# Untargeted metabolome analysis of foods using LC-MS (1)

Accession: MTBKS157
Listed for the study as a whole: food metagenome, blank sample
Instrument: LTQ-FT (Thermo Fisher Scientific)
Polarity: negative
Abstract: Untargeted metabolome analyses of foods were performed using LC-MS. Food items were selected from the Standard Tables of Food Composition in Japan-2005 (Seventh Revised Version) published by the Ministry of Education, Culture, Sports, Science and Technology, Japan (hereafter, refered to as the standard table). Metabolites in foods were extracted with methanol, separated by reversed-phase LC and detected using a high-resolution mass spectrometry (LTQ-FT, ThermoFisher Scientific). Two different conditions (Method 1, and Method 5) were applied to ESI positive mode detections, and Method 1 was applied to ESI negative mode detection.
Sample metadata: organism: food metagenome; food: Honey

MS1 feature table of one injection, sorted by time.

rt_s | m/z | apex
843 | 389.115 | 3.0e4
843 | 731.224 | 2.5e4
843 | 874.260 | 2.3e4
843 | 195.050 | 1.7e4
846 | 712.213 | 4.8e4
846 | 394.579 | 3.8e4
846 | 634.248 | 3.1e4
846 | 502.191 | 3.0e4
846 | 627.170 | 1.7e4
846 | 422.792 | 1.2e4
848 | 460.333 | 4.0e4
848 | 1104.758 | 3.9e4
848 | 502.183 | 3.8e4
848 | 368.269 | 2.4e4
848 | 283.065 | 2.3e4
848 | 861.257 | 2.3e4
848 | 527.156 | 2.3e4
850 | 394.556 | 2.5e4
850 | 893.271 | 2.4e4
850 | 813.257 | 2.1e4
850 | 763.179 | 1.6e4
850 | 953.595 | 1.3e4
850 | 673.173 | 1.3e4
852 | 369.094 | 4.7e4
852 | 393.100 | 4.2e4
852 | 251.076 | 3.6e4
852 | 677.168 | 2.9e4
852 | 881.237 | 2.6e4
852 | 177.040 | 2.1e4
852 | 291.070 | 1.6e4
852 | 325.112 | 1.4e4
854 | 398.098 | 4.9e4
854 | 287.075 | 3.1e4
854 | 279.070 | 2.7e4
854 | 358.104 | 1.6e4
854 | 650.205 | 1.3e4
854 | 813.217 | 1.2e4
854 | 569.165 | 1.2e4
856 | 161.045 | 2.5e4
856 | 696.182 | 1.6e4
856 | 533.144 | 9.6e3
857 | 1104.730 | 2.9e4
857 | 522.170 | 1.9e4
859 | 691.183 | 1.8e4
859 | 827.251 | 1.7e4
859 | 555.150 | 1.1e4
861 | 1136.348 | 2.7e4
861 | 943.236 | 2.6e4
861 | 387.104 | 8.3e3
863 | 1007.309 | 4.9e4
863 | 1380.985 | 4.5e4
863 | 552.417 | 4.4e4
863 | 368.285 | 1.8e4
863 | 533.130 | 1.7e4
863 | 782.190 | 1.3e4
865 | 549.150 | 4.3e4
865 | 578.158 | 2.9e4
865 | 575.176 | 2.8e4
865 | 735.208 | 2.4e4
865 | 207.050 | 2.3e4
865 | 720.194 | 2.0e4
865 | 221.065 | 1.8e4
865 | 277.031 | 1.4e4
865 | 337.075 | 1.0e4
865 | 369.087 | 9.3e3
867 | 452.136 | 3.4e4
867 | 263.076 | 3.2e4
867 | 701.181 | 2.1e4
867 | 847.268 | 2.0e4
867 | 619.164 | 1.4e4
867 | 405.100 | 1.0e4
868 | 552.409 | 4.9e4
868 | 424.935 | 4.0e4
868 | 253.055 | 3.9e4
868 | 460.344 | 3.2e4
868 | 379.079 | 2.9e4
868 | 477.120 | 1.9e4
868 | 898.171 | 1.5e4
868 | 409.095 | 1.3e4
868 | 299.097 | 1.3e4
870 | 161.044 | 3.8e4
870 | 460.336 | 2.4e4
870 | 844.079 | 1.9e4
870 | 516.228 | 1.8e4
870 | 651.190 | 1.7e4
870 | 1025.319 | 1.6e4
871 | 552.398 | 4.9e4
871 | 773.244 | 4.6e4
871 | 424.925 | 3.6e4
871 | 394.574 | 3.5e4
871 | 755.234 | 3.3e4
871 | 439.072 | 2.9e4
871 | 502.182 | 2.3e4
871 | 215.031 | 2.0e4
871 | 180.059 | 1.9e4
871 | 723.208 | 1.9e4
871 | 425.089 | 1.7e4
871 | 520.085 | 1.6e4
871 | 368.269 | 1.4e4
871 | 545.124 | 1.4e4
